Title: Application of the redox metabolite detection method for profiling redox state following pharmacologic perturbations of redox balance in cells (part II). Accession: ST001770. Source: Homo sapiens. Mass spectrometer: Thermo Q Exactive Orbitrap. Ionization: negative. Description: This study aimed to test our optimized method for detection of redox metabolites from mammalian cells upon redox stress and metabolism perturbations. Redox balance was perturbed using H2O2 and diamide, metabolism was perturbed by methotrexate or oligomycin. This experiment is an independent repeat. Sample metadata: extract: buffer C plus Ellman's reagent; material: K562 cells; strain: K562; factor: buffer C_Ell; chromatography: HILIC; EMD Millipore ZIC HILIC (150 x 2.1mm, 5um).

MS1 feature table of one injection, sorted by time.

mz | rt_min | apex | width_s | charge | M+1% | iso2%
395.969 | 10.87 | 1.5e5 | 22 | - | - | -
353.508 | 10.87 | 1.5e5 | 5 | - | - | -
417.008 | 10.87 | 1.4e5 | 9 | - | - | -
314.993 | 10.87 | 1.3e5 | 13 | - | - | -
312.978 | 10.87 | 1.2e5 | 14 | - | - | -
306.986 | 10.87 | 1.2e5 | 10 | - | - | -
437.178 | 10.87 | 1.1e5 | 11 | 1 | 12 | -
285.019 | 10.87 | 1.1e5 | 7 | - | - | -
252.491 | 10.87 | 1.1e5 | 12 | - | - | -
351.039 | 10.87 | 1.1e5 | 15 | - | - | -
837.874 | 10.87 | 1.0e5 | 11 | - | - | -
385.063 | 10.87 | 9.7e4 | 11 | - | - | -
359.005 | 10.87 | 7.4e4 | 11 | - | - | -
314.980 | 10.87 | 7.1e4 | 11 | - | - | -
296.983 | 10.87 | 6.7e4 | 6 | - | - | -
278.052 | 10.87 | 6.2e4 | 9 | - | - | -
261.150 | 10.87 | 6.0e4 | 15 | - | - | -
625.950 | 10.89 | 4.3e5 | 6 | - | - | -
312.464 | 10.89 | 2.3e5 | 10 | 2 | 24 | -
270.986 | 10.89 | 1.6e5 | 12 | - | - | -
351.058 | 10.89 | 1.1e5 | 13 | - | - | -
297.153 | 10.89 | 8.0e4 | 20 | - | - | -
387.011 | 10.91 | 9.1e5 | 10 | 1 | 11 | 5
173.009 | 10.91 | 5.2e5 | 32 | - | - | -
603.967 | 10.91 | 5.0e5 | 10 | 1 | 7 | 3
723.915 | 10.91 | 3.9e5 | 19 | 1 | 28 | -
626.937 | 10.91 | 2.2e5 | 11 | 1 | 55 | -
392.904 | 10.91 | 1.7e5 | 17 | 1 | 27 | 25
367.053 | 10.91 | 1.5e5 | 16 | - | - | -
228.028 | 10.91 | 1.2e5 | 38 | - | - | -
467.046 | 10.91 | 1.2e5 | 11 | - | - | -
396.962 | 10.91 | 1.1e5 | 17 | - | - | -
383.047 | 10.91 | 8.8e4 | 11 | - | - | -
524.963 | 10.91 | 8.2e4 | 11 | - | - | -
230.997 | 10.91 | 7.3e4 | 13 | - | - | -
437.034 | 10.91 | 6.1e4 | 13 | - | - | -
530.960 | 10.93 | 8.6e4 | 13 | - | - | -
261.008 | 10.94 | 1.1e6 | 11 | 1 | 12 | 6
535.038 | 10.94 | 4.6e5 | 11 | 1 | 20 | -
264.474 | 10.94 | 4.0e5 | 12 | - | - | -
516.973 | 10.94 | 3.3e5 | 11 | 2 | 50 | -
545.969 | 10.94 | 2.1e5 | 16 | 1 | 20 | -
170.997 | 10.94 | 2.1e5 | 39 | - | - | -
641.915 | 10.94 | 1.8e5 | 15 | 1 | 29 | -
271.464 | 10.94 | 1.2e5 | 5 | - | - | -
335.158 | 10.94 | 1.1e5 | 12 | - | - | -
365.037 | 10.94 | 9.9e4 | 6 | - | - | -
549.939 | 10.94 | 8.3e4 | 10 | - | - | -
573.951 | 10.94 | 8.0e4 | 9 | - | - | -
126.499 | 10.94 | 6.7e4 | 13 | - | - | -
543.935 | 10.96 | 3.2e5 | 10 | 1 | 13 | -
561.948 | 10.96 | 1.6e5 | 13 | - | - | -
405.010 | 10.96 | 1.3e5 | 14 | - | - | -
502.986 | 10.96 | 1.1e5 | 20 | - | - | -
481.003 | 10.96 | 7.3e4 | 13 | - | - | -
625.938 | 10.98 | 6.1e5 | 13 | - | - | -
792.051 | 10.98 | 6.1e5 | 13 | 1 | 25 | -
134.047 | 10.98 | 5.3e5 | 26 | - | - | -
203.068 | 10.98 | 2.7e5 | 13 | - | - | -
182.997 | 10.98 | 2.2e5 | 17 | - | - | -
135.024 | 10.98 | 1.7e5 | 9 | - | - | -
497.056 | 10.98 | 1.5e5 | 11 | - | - | -
226.996 | 10.98 | 1.5e5 | 13 | - | - | -
912.001 | 10.98 | 1.3e5 | 9 | - | - | -
469.030 | 10.98 | 1.2e5 | 10 | - | - | -
814.026 | 10.98 | 1.2e5 | 13 | - | - | -
273.025 | 10.98 | 1.2e5 | 18 | - | - | -
629.251 | 10.98 | 1.1e5 | 14 | 1 | 26 | -
890.028 | 10.98 | 1.0e5 | 11 | - | - | -
158.127 | 10.98 | 7.4e4 | 96 | - | - | -
547.004 | 10.98 | 6.8e4 | 15 | - | - | -
647.920 | 10.98 | 6.5e4 | 17 | - | - | -
565.963 | 10.98 | 6.2e4 | 11 | - | - | -
277.145 | 10.98 | 6.1e4 | 6 | - | - | -
571.107 | 11.00 | 3.0e5 | 10 | - | - | -
425.040 | 11.00 | 2.9e5 | 43 | - | - | -
307.032 | 11.00 | 1.4e5 | 14 | - | - | -
533.206 | 11.00 | 9.1e4 | 19 | 1 | 48 | -
424.042 | 11.00 | 8.2e4 | 10 | - | - | -
342.072 | 11.02 | 2.8e5 | 10 | 1 | 12 | -
346.057 | 11.02 | 1.9e5 | 25 | - | - | -
135.022 | 11.02 | 1.1e5 | 13 | - | - | -
500.973 | 11.02 | 8.3e4 | 19 | - | - | -
95.980 | 11.02 | 8.0e4 | 100 | - | - | -
172.002 | 11.02 | 7.1e4 | 9 | - | - | -
286.046 | 11.02 | 6.1e4 | 15 | - | - | -
135.035 | 11.05 | 2.4e5 | 11 | - | - | -
112.988 | 11.05 | 1.4e5 | 13 | - | - | -
546.503 | 11.05 | 9.5e4 | 14 | 1 | 34 | -
440.999 | 11.05 | 8.2e4 | 18 | - | - | -
341.110 | 11.05 | 6.4e4 | 13 | - | - | -
137.034 | 11.09 | 5.4e5 | 17 | - | - | -
152.987 | 11.09 | 3.8e5 | 11 | - | - | -
415.037 | 11.09 | 3.2e5 | 17 | 1 | 17 | -
282.522 | 11.09 | 2.5e5 | 12 | 2 | 26 | -
272.000 | 11.09 | 2.1e5 | 12 | - | - | -
493.072 | 11.09 | 1.9e5 | 11 | - | - | -
304.982 | 11.09 | 1.8e5 | 24 | - | - | -
197.977 | 11.09 | 1.1e5 | 20 | - | - | -
111.020 | 11.09 | 1.1e5 | 17 | - | - | -
98.967 | 11.09 | 8.3e4 | 37 | - | - | -
600.964 | 11.09 | 8.0e4 | 22 | - | - | -
143.072 | 11.09 | 7.7e4 | 96 | - | - | -
152.036 | 11.09 | 7.5e4 | 48 | - | - | -
145.051 | 11.09 | 6.4e4 | 50 | - | - | -
285.033 | 11.09 | 6.0e4 | 13 | - | - | -
536.960 | 11.11 | 1.9e5 | 12 | 1 | 28 | -
456.993 | 11.11 | 9.7e4 | 13 | 1 | 12 | -
323.029 | 11.11 | 8.7e4 | 16 | - | - | -
308.979 | 11.12 | 9.0e5 | 13 | 1 | 6 | -
438.983 | 11.12 | 4.3e5 | 13 | 1 | 15 | -
211.002 | 11.12 | 2.8e5 | 17 | - | - | -
88.988 | 11.12 | 2.5e5 | 52 | - | - | -
407.028 | 11.12 | 2.2e5 | 28 | - | - | -
84.009 | 11.12 | 1.9e5 | 173 | - | - | -
587.032 | 11.12 | 1.8e5 | 15 | 1 | 23 | -
565.096 | 11.12 | 1.7e5 | 15 | - | - | -
568.057 | 11.12 | 1.5e5 | 16 | - | - | -
155.000 | 11.12 | 1.2e5 | 11 | - | - | -
453.021 | 11.12 | 9.5e4 | 13 | - | - | -
519.191 | 11.12 | 9.4e4 | 20 | 1 | 42 | -
121.041 | 11.12 | 9.4e4 | 13 | - | - | -
100.040 | 11.12 | 8.6e4 | 78 | - | - | -
174.041 | 11.12 | 7.6e4 | 70 | - | - | -
92.022 | 11.12 | 7.0e4 | 54 | - | - | -
547.222 | 11.12 | 6.3e4 | 19 | - | - | -
289.116 | 11.14 | 6.3e5 | 11 | 1 | 14 | -
387.093 | 11.14 | 9.8e4 | 13 | - | - | -
685.011 | 11.16 | 3.1e5 | 14 | 1 | 17 | 12
536.069 | 11.16 | 2.4e5 | 10 | 1 | 13 | -
326.974 | 11.16 | 2.1e5 | 15 | - | - | -
328.938 | 11.16 | 1.5e5 | 19 | - | - | -
782.989 | 11.16 | 1.2e5 | 11 | - | - | -
309.507 | 11.16 | 1.1e5 | 13 | - | - | -
189.052 | 11.20 | 5.2e5 | 15 | - | - | -
742.072 | 11.20 | 3.6e5 | 13 | 1 | 27 | -
417.022 | 11.20 | 1.9e5 | 24 | - | - | -
112.988 | 11.20 | 1.7e5 | 11 | - | - | -
466.967 | 11.20 | 9.5e4 | 8 | - | - | -
197.979 | 11.20 | 9.2e4 | 13 | - | - | -
129.056 | 11.20 | 8.3e4 | 98 | - | - | -
157.012 | 11.20 | 8.1e4 | 17 | - | - | -
362.051 | 11.20 | 7.9e4 | 13 | 1 | 37 | -
241.218 | 11.20 | 7.7e4 | 20 | - | - | -
220.976 | 11.20 | 7.0e4 | 11 | - | - | -
319.044 | 11.22 | 1.0e6 | 18 | 1 | 11 | 4
527.066 | 11.22 | 1.3e5 | 12 | 1 | 11 | -
426.956 | 11.23 | 3.7e5 | 35 | 1 | 21 | -
178.051 | 11.23 | 2.2e5 | 13 | - | - | -
228.997 | 11.23 | 2.1e5 | 20 | 1 | 10 | -
163.062 | 11.23 | 9.9e4 | 87 | - | - | -
135.038 | 11.23 | 7.6e4 | 24 | - | - | -
346.949 | 11.23 | 6.5e4 | 31 | - | - | -
145.062 | 11.23 | 6.3e4 | 39 | - | - | -
745.903 | 11.23 | 6.2e4 | 28 | - | - | -
368.009 | 11.27 | 9.9e4 | 11 | - | - | -
304.061 | 11.27 | 6.4e4 | 19 | - | - | -
467.045 | 11.29 | 3.7e5 | 12 | 1 | 18 | -
574.937 | 11.29 | 7.6e4 | 11 | - | - | -
357.000 | 11.30 | 1.0e6 | 11 | 1 | 6 | 5
89.024 | 11.30 | 7.3e5 | 13 | - | - | -
175.036 | 11.30 | 4.3e5 | 13 | - | - | -
132.030 | 11.30 | 3.7e5 | 15 | - | - | -
563.115 | 11.30 | 2.8e5 | 8 | 1 | 28 | 3
349.055 | 11.30 | 2.6e5 | 20 | - | - | -
519.053 | 11.30 | 2.4e5 | 9 | 1 | 12 | -
476.959 | 11.30 | 1.7e5 | 13 | - | - | -
378.982 | 11.30 | 1.5e5 | 13 | - | - | -
685.115 | 11.30 | 1.3e5 | 8 | 1 | 21 | -
199.001 | 11.30 | 8.2e4 | 11 | - | - | -
122.025 | 11.30 | 6.6e4 | 74 | - | - | -
459.067 | 11.32 | 1.3e5 | 9 | - | - | -
254.991 | 11.34 | 7.7e5 | 12 | 1 | 5 | -
154.975 | 11.34 | 6.2e5 | 13 | - | - | -
445.016 | 11.34 | 5.1e5 | 10 | 1 | 13 | 2
362.998 | 11.34 | 4.9e5 | 11 | 1 | 9 | 6
373.101 | 11.34 | 4.6e5 | 11 | - | - | -
523.058 | 11.34 | 3.1e5 | 13 | 1 | 20 | 11
152.989 | 11.34 | 2.8e5 | 30 | - | - | -
340.969 | 11.34 | 2.4e5 | 10 | - | - | -
447.064 | 11.34 | 1.2e5 | 12 | - | - | -
151.038 | 11.34 | 1.2e5 | 11 | - | - | -
197.995 | 11.34 | 1.1e5 | 41 | - | - | -
471.078 | 11.34 | 9.3e4 | 13 | - | - | -
482.263 | 11.34 | 6.5e4 | 12 | - | - | -
325.066 | 11.34 | 6.3e4 | 12 | - | - | -
489.077 | 11.36 | 9.4e5 | 10 | 1 | 19 | 4
545.040 | 11.36 | 8.0e4 | 14 | - | - | -
372.004 | 11.38 | 2.5e5 | 15 | 1 | 21 | -
427.006 | 11.38 | 1.3e5 | 9 | - | - | -
197.977 | 11.38 | 1.3e5 | 20 | - | - | -
416.954 | 11.38 | 1.2e5 | 12 | - | - | -
206.968 | 11.38 | 8.3e4 | 26 | - | - | -
130.033 | 11.38 | 7.0e4 | 13 | - | - | -
400.994 | 11.40 | 3.7e5 | 12 | - | - | -
399.998 | 11.40 | 1.1e5 | 12 | - | - | -
557.998 | 11.40 | 1.0e5 | 12 | 1 | 26 | -
374.105 | 11.40 | 6.7e4 | 13 | - | - | -
121.030 | 11.41 | 1.1e6 | 35 | 1 | 9 | -
241.012 | 11.41 | 7.2e5 | 11 | 1 | 10 | -
275.089 | 11.41 | 2.9e5 | 11 | 1 | 8 | -
371.539 | 11.41 | 2.7e5 | 12 | - | - | -
135.971 | 11.41 | 2.2e5 | 85 | - | - | -
241.060 | 11.41 | 2.0e5 | 22 | - | - | -
338.990 | 11.41 | 1.7e5 | 13 | - | - | -
295.886 | 11.41 | 1.5e5 | 34 | - | - | -
297.883 | 11.41 | 1.2e5 | 31 | - | - | -
201.136 | 11.41 | 1.2e5 | 20 | - | - | -
239.140 | 11.41 | 7.2e4 | 16 | - | - | -
368.060 | 11.43 | 1.1e5 | 12 | - | - | -
282.963 | 11.45 | 3.6e5 | 15 | - | - | -
402.012 | 11.45 | 3.5e5 | 17 | - | - | -
744.088 | 11.45 | 2.7e5 | 15 | 1 | 24 | -
304.945 | 11.45 | 1.9e5 | 16 | - | - | -
282.954 | 11.45 | 1.7e5 | 15 | - | - | -
197.996 | 11.45 | 1.6e5 | 46 | - | - | -
402.922 | 11.45 | 1.5e5 | 18 | - | - | -
361.019 | 11.45 | 1.2e5 | 19 | - | - | -
332.022 | 11.45 | 1.1e5 | 12 | - | - | -
308.058 | 11.45 | 8.0e4 | 32 | - | - | -
469.982 | 11.45 | 7.4e4 | 11 | - | - | -
142.999 | 11.45 | 6.7e4 | 43 | - | - | -
522.881 | 11.45 | 6.6e4 | 8 | - | - | -
538.110 | 11.45 | 6.5e4 | 11 | - | - | -
78.959 | 11.49 | 1.0e6 | 11 | - | - | -
440.133 | 11.49 | 4.8e5 | 14 | 1 | 22 | -
219.563 | 11.49 | 3.7e5 | 13 | 2 | 27 | -
80.965 | 11.49 | 2.6e5 | 59 | - | - | -
263.945 | 11.49 | 1.8e5 | 17 | - | - | -
112.988 | 11.49 | 1.6e5 | 15 | - | - | -
353.009 | 11.49 | 1.0e5 | 15 | - | - | -
289.068 | 11.49 | 9.7e4 | 11 | - | - | -
169.098 | 11.49 | 7.0e4 | 59 | - | - | -
580.959 | 11.49 | 6.9e4 | 22 | 1 | 37 | -
412.883 | 11.52 | 2.0e5 | 37 | - | - | -
434.865 | 11.52 | 1.4e5 | 23 | - | - | -
321.055 | 11.52 | 1.1e5 | 12 | - | - | -
532.842 | 11.52 | 9.6e4 | 20 | - | - | -
348.956 | 11.52 | 6.0e4 | 20 | - | - | -
136.963 | 11.52 | 6.0e4 | 46 | - | - | -
395.024 | 11.56 | 2.3e5 | 24 | - | - | -
206.031 | 11.56 | 6.8e4 | 15 | - | - | -
230.997 | 11.56 | 6.4e4 | 11 | - | - | -
643.120 | 11.58 | 2.8e5 | 13 | 1 | 23 | 12
216.929 | 11.60 | 6.0e5 | 41 | - | - | -
314.906 | 11.60 | 5.2e5 | 39 | - | - | -
149.009 | 11.60 | 2.7e5 | 13 | - | - | -
198.918 | 11.60 | 2.0e5 | 41 | - | - | -
254.914 | 11.60 | 1.2e5 | 36 | - | - | -
151.040 | 11.60 | 7.4e4 | 63 | - | - | -
91.022 | 11.63 | 8.9e5 | 15 | - | - | -
147.030 | 11.63 | 6.6e5 | 35 | - | - | -
146.046 | 11.63 | 3.1e5 | 13 | - | - | -
336.888 | 11.63 | 2.1e5 | 25 | - | - | -
190.036 | 11.63 | 1.2e5 | 11 | - | - | -
220.900 | 11.63 | 1.0e5 | 24 | - | - | -
158.944 | 11.63 | 8.7e4 | 31 | - | - | -
456.847 | 11.63 | 6.9e4 | 16 | - | - | -
328.990 | 11.63 | 6.1e4 | 22 | - | - | -
367.053 | 11.65 | 1.6e5 | 33 | - | - | -
338.067 | 11.67 | 1.3e5 | 10 | - | - | -
243.472 | 11.67 | 9.3e4 | 16 | - | - | -
143.035 | 11.67 | 7.5e4 | 35 | - | - | -
192.920 | 11.67 | 6.0e4 | 24 | - | - | -
199.970 | 11.70 | 5.4e5 | 15 | - | - | -
168.982 | 11.70 | 4.9e5 | 11 | - | - | -
465.983 | 11.70 | 4.7e5 | 16 | 1 | 14 | 4
205.036 | 11.70 | 2.6e5 | 15 | - | - | -
166.044 | 11.70 | 1.8e5 | 31 | - | - | -
187.025 | 11.70 | 8.6e4 | 11 | - | - | -
118.005 | 11.70 | 7.5e4 | 107 | - | - | -
374.998 | 11.72 | 9.4e5 | 10 | 1 | 12 | 3
359.003 | 11.74 | 5.0e5 | 12 | - | - | -
352.969 | 11.74 | 3.7e5 | 14 | - | - | -
562.949 | 11.74 | 2.1e5 | 14 | 1 | 24 | -
286.934 | 11.74 | 1.3e5 | 10 | - | - | -
244.953 | 11.74 | 1.1e5 | 11 | - | - | -
246.941 | 11.74 | 6.8e4 | 10 | - | - | -
377.013 | 11.78 | 7.4e5 | 15 | - | - | -
343.008 | 11.78 | 2.2e5 | 12 | - | - | -
236.024 | 11.78 | 1.7e5 | 11 | 1 | 13 | -
709.126 | 11.78 | 1.7e5 | 13 | 1 | 24 | -
264.952 | 11.78 | 1.6e5 | 12 | - | - | -
148.965 | 11.78 | 1.4e5 | 13 | - | - | -
384.912 | 11.78 | 1.0e5 | 9 | - | - | -
829.085 | 11.78 | 8.4e4 | 11 | - | - | -
226.942 | 11.78 | 6.6e4 | 10 | - | - | -
731.108 | 11.81 | 1.7e5 | 11 | - | - | -
306.066 | 11.81 | 9.6e4 | 11 | 2 | 31 | -
225.538 | 11.81 | 8.2e4 | 12 | - | - | -
753.091 | 11.81 | 7.9e4 | 11 | - | - | -
385.063 | 11.81 | 6.9e4 | 15 | - | - | -
279.036 | 11.81 | 6.7e4 | 12 | - | - | -
633.130 | 11.83 | 3.6e5 | 11 | 1 | 27 | 12
275.089 | 11.83 | 1.4e5 | 12 | 1 | 18 | -
313.004 | 11.83 | 8.0e4 | 24 | - | - | -
409.100 | 11.83 | 6.9e4 | 13 | - | - | -
452.083 | 11.85 | 2.3e5 | 12 | - | - | -
265.020 | 11.85 | 1.1e5 | 12 | - | - | -
667.067 | 11.85 | 8.0e4 | 10 | 1 | 26 | 36
378.017 | 11.85 | 7.7e4 | 15 | - | - | -
617.155 | 11.85 | 6.0e4 | 12 | 1 | 13 | -
588.077 | 11.87 | 3.6e5 | 13 | 1 | 21 | 3
91.022 | 11.89 | 8.8e5 | 9 | - | - | -
80.965 | 11.89 | 2.5e5 | 15 | - | - | -
179.020 | 11.89 | 2.3e5 | 15 | - | - | -
273.002 | 11.89 | 1.2e5 | 9 | - | - | -
100.988 | 11.89 | 7.8e4 | 31 | - | - | -
177.029 | 11.89 | 6.8e4 | 57 | - | - | -
558.039 | 11.89 | 6.4e4 | 8 | 2 | 37 | -
143.108 | 11.92 | 5.1e5 | 9 | - | - | -
602.921 | 11.92 | 4.8e5 | 9 | 1 | 9 | -
186.965 | 11.92 | 1.2e5 | 11 | - | - | -
624.903 | 11.92 | 1.0e5 | 6 | - | - | -
89.991 | 11.92 | 6.8e4 | 13 | - | - | -
293.534 | 11.92 | 6.4e4 | 12 | - | - | -
496.989 | 11.96 | 1.2e6 | 13 | 1 | 12 | 3
78.959 | 11.96 | 1.1e6 | 13 | - | - | -
275.018 | 11.96 | 9.4e5 | 14 | 1 | 8 | -
264.943 | 11.96 | 7.9e5 | 10 | 1 | 4 | 6
261.073 | 11.96 | 6.4e5 | 12 | 1 | 9 | -
501.935 | 11.96 | 2.3e5 | 8 | 1 | 10 | -
618.888 | 11.96 | 1.6e5 | 7 | - | - | -
518.957 | 11.96 | 1.6e5 | 12 | 1 | 31 | 11
176.927 | 11.96 | 1.5e5 | 11 | - | - | -
417.023 | 11.96 | 1.3e5 | 14 | - | - | -
700.889 | 11.96 | 1.3e5 | 9 | - | - | -
512.923 | 11.96 | 1.2e5 | 7 | - | - | -
542.930 | 11.96 | 1.2e5 | 8 | - | - | -
553.925 | 11.96 | 1.2e5 | 7 | 2 | 37 | -
258.975 | 11.96 | 1.0e5 | 11 | - | - | -
594.927 | 11.96 | 9.2e4 | 5 | - | - | -
550.922 | 11.96 | 9.0e4 | 8 | - | - | -
370.970 | 11.96 | 7.4e4 | 6 | - | - | -
564.917 | 11.96 | 7.2e4 | 5 | - | - | -
300.950 | 11.96 | 6.1e4 | 10 | 2 | 35 | -
282.953 | 11.98 | 6.8e5 | 8 | 1 | 5 | 5
493.947 | 11.98 | 6.1e5 | 9 | 1 | 32 | -
520.908 | 11.98 | 5.2e5 | 11 | 1 | 12 | 3
494.447 | 11.98 | 1.6e5 | 10 | 1 | 15 | -
372.985 | 12.00 | 5.2e5 | 9 | 1 | 8 | -
306.998 | 12.00 | 4.1e5 | 8 | - | - | -
988.913 | 12.00 | 2.5e5 | 15 | 1 | 23 | -
304.982 | 12.00 | 2.4e5 | 8 | - | - | -
308.979 | 12.00 | 2.1e5 | 16 | - | - | -
359.990 | 12.00 | 1.6e5 | 13 | - | - | -
229.047 | 12.00 | 1.5e5 | 11 | - | - | -
158.925 | 12.00 | 1.4e5 | 17 | - | - | -
522.941 | 12.00 | 1.3e5 | 13 | 1 | 28 | 35
526.911 | 12.00 | 1.1e5 | 12 | 1 | 52 | 37
561.913 | 12.00 | 9.4e4 | 9 | - | - | -
542.890 | 12.00 | 6.3e4 | 10 | - | - | -
323.029 | 12.02 | 5.3e5 | 14 | 1 | 11 | -
272.992 | 12.02 | 4.4e5 | 11 | 1 | 8 | -
392.904 | 12.02 | 2.3e5 | 14 | - | - | -
482.990 | 12.02 | 1.5e5 | 11 | - | - | -
123.999 | 12.03 | 4.7e5 | 61 | - | - | -
966.936 | 12.03 | 3.7e5 | 15 | 1 | 24 | -
90.971 | 12.03 | 3.7e5 | 109 | - | - | -
268.997 | 12.03 | 3.6e5 | 12 | 1 | 9 | -
247.057 | 12.03 | 3.5e5 | 11 | 1 | 9 | -
194.936 | 12.03 | 3.0e5 | 15 | - | - | -
252.960 | 12.03 | 2.5e5 | 14 | - | - | -
111.020 | 12.03 | 2.3e5 | 20 | - | - | -
492.933 | 12.03 | 2.2e5 | 14 | - | - | -
96.956 | 12.03 | 1.4e5 | 7 | - | - | -
204.999 | 12.03 | 1.3e5 | 15 | - | - | -
302.967 | 12.03 | 8.4e4 | 8 | - | - | -
74.994 | 12.03 | 6.4e4 | 24 | - | - | -
170.028 | 12.03 | 6.1e4 | 26 | - | - | -
602.912 | 12.05 | 4.9e5 | 15 | - | - | -
442.018 | 12.05 | 2.6e5 | 14 | - | - | -
94.981 | 12.07 | 9.0e5 | 15 | - | - | -
91.022 | 12.07 | 8.8e5 | 13 | - | - | -
618.878 | 12.07 | 2.1e5 | 11 | 1 | 21 | -
700.880 | 12.07 | 1.7e5 | 13 | - | - | -
174.938 | 12.07 | 1.3e5 | 20 | - | - | -
185.112 | 12.07 | 1.1e5 | 158 | - | - | -
336.017 | 12.07 | 1.1e5 | 12 | - | - | -
111.009 | 12.10 | 9.4e5 | 9 | - | - | -
388.936 | 12.10 | 6.5e5 | 12 | 1 | 6 | 3
138.971 | 12.10 | 6.0e5 | 15 | - | - | -
415.956 | 12.10 | 4.5e5 | 20 | 1 | 9 | 6
336.859 | 12.10 | 2.8e5 | 13 | - | - | -
211.002 | 12.10 | 2.4e5 | 26 | - | - | -
194.918 | 12.10 | 2.3e5 | 9 | - | - | -
580.930 | 12.10 | 2.2e5 | 12 | 1 | 7 | -
603.900 | 12.10 | 1.5e5 | 8 | 1 | 62 | -
716.848 | 12.10 | 1.2e5 | 9 | - | - | -
112.988 | 12.10 | 1.2e5 | 20 | - | - | -
722.863 | 12.10 | 1.1e5 | 15 | - | - | -
300.945 | 12.10 | 8.8e4 | 8 | 2 | 49 | -
200.994 | 12.10 | 8.0e4 | 17 | - | - | -
405.001 | 12.10 | 6.8e4 | 14 | - | - | -
118.942 | 12.14 | 5.7e5 | 17 | - | - | -
176.917 | 12.14 | 4.6e5 | 15 | - | - | -
195.927 | 12.14 | 4.5e5 | 15 | - | - | -
98.964 | 12.14 | 4.1e5 | 15 | - | - | -
97.959 | 12.14 | 2.7e5 | 13 | - | - | -
96.963 | 12.14 | 2.2e5 | 13 | - | - | -
